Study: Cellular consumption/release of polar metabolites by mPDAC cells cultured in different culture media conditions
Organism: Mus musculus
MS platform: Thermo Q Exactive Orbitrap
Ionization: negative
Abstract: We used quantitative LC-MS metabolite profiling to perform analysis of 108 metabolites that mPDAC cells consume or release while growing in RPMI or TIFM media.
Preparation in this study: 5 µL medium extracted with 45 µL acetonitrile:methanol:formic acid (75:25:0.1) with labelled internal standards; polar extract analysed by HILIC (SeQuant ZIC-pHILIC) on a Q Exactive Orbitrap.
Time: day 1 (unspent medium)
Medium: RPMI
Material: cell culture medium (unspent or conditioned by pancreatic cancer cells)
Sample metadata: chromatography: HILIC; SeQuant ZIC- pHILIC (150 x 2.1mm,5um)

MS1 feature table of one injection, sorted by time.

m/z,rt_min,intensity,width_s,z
115.921,2.34,2.4e4,55,-
160.594,2.34,2.2e4,8,-
93.010,2.34,2.1e4,23,-
510.227,2.36,3.7e4,13,-
487.277,2.36,3.6e4,8,-
171.104,2.36,2.9e4,13,-
294.404,2.36,2.9e4,7,-
277.019,2.38,2.1e5,9,1
105.961,2.38,6.0e4,14,-
557.333,2.38,3.8e4,14,-
708.597,2.38,3.7e4,12,-
749.602,2.38,3.5e4,7,-
167.059,2.38,3.0e4,7,-
540.257,2.38,2.9e4,9,-
132.869,2.38,2.7e4,12,-
287.174,2.38,2.5e4,11,-
242.178,2.40,1.9e5,11,-
159.086,2.40,7.1e4,9,-
475.272,2.40,5.5e4,12,-
134.896,2.40,4.0e4,14,-
335.058,2.40,3.5e4,6,-
427.265,2.40,3.5e4,9,-
130.052,2.40,3.2e4,7,-
586.757,2.40,2.3e4,8,-
240.145,2.40,2.3e4,21,-
115.966,2.40,1.9e4,6,-
448.310,2.42,9.8e4,13,-
638.161,2.42,4.9e4,13,-
164.979,2.42,4.2e4,7,-
85.216,2.42,2.3e4,5,-
312.301,2.42,2.2e4,11,-
454.284,2.44,3.1e4,8,-
222.985,2.44,1.9e4,8,-
436.950,2.44,1.8e4,29,-
129.093,2.46,9.4e4,10,-
529.234,2.46,2.1e4,12,-
285.128,2.48,6.1e4,7,-
372.159,2.48,3.3e4,10,-
131.036,2.48,2.7e4,58,-
333.114,2.48,2.4e4,7,-
297.137,2.49,2.0e5,10,1
190.146,2.49,7.7e4,8,-
154.088,2.49,5.8e4,11,-
565.255,2.49,4.7e4,13,-
115.004,2.49,3.8e4,18,-
215.094,2.49,3.8e4,7,-
182.962,2.49,3.3e4,12,-
301.123,2.49,3.3e4,7,-
171.068,2.49,3.1e4,30,-
137.993,2.49,2.8e4,4,-
171.115,2.49,2.3e4,5,-
115.985,2.49,2.3e4,8,-
115.950,2.49,1.9e4,8,-
129.057,2.51,1.5e5,12,-
115.077,2.51,8.0e4,8,-
172.071,2.51,4.5e4,7,-
149.062,2.51,4.5e4,8,-
192.947,2.51,4.1e4,10,-
144.963,2.51,3.6e4,7,-
89.025,2.51,3.6e4,78,-
94.978,2.51,3.3e4,14,-
226.020,2.51,3.2e4,12,-
140.073,2.51,2.9e4,19,-
135.077,2.51,2.3e4,7,-
213.078,2.51,1.8e4,14,-
185.029,2.53,2.3e4,8,-
226.110,2.53,2.0e4,20,-
201.078,2.53,1.9e4,45,-
117.057,2.53,1.8e4,61,-
523.371,2.53,1.8e4,31,-
411.093,2.55,5.1e4,24,-
553.829,2.55,2.2e4,8,-
146.026,2.57,2.0e4,17,-
145.050,2.59,4.9e4,10,-
118.928,2.59,4.0e4,46,-
78.919,2.59,3.5e4,58,-
199.009,2.59,3.3e4,20,-
239.999,2.59,3.3e4,13,-
81.046,2.59,2.2e4,48,-
294.906,2.59,1.9e4,51,-
86.000,2.61,5.4e4,13,-
227.131,2.61,3.6e4,25,-
112.986,2.61,3.5e4,20,-
105.990,2.61,2.9e4,13,-
156.068,2.61,2.2e4,35,-
155.073,2.61,2.1e4,5,-
199.063,2.61,2.1e4,16,-
159.067,2.63,2.0e4,17,-
117.930,2.65,1.3e5,57,-
208.936,2.65,1.2e5,35,-
337.901,2.65,2.5e4,23,-
170.084,2.65,2.2e4,30,-
173.959,2.68,1.2e5,36,1
232.926,2.68,1.1e5,39,-
135.046,2.68,6.2e4,14,-
213.965,2.68,5.8e4,13,-
137.988,2.68,2.6e4,17,-
340.993,2.68,2.3e4,20,-
137.025,2.68,2.3e4,44,-
164.037,2.68,2.1e4,37,-
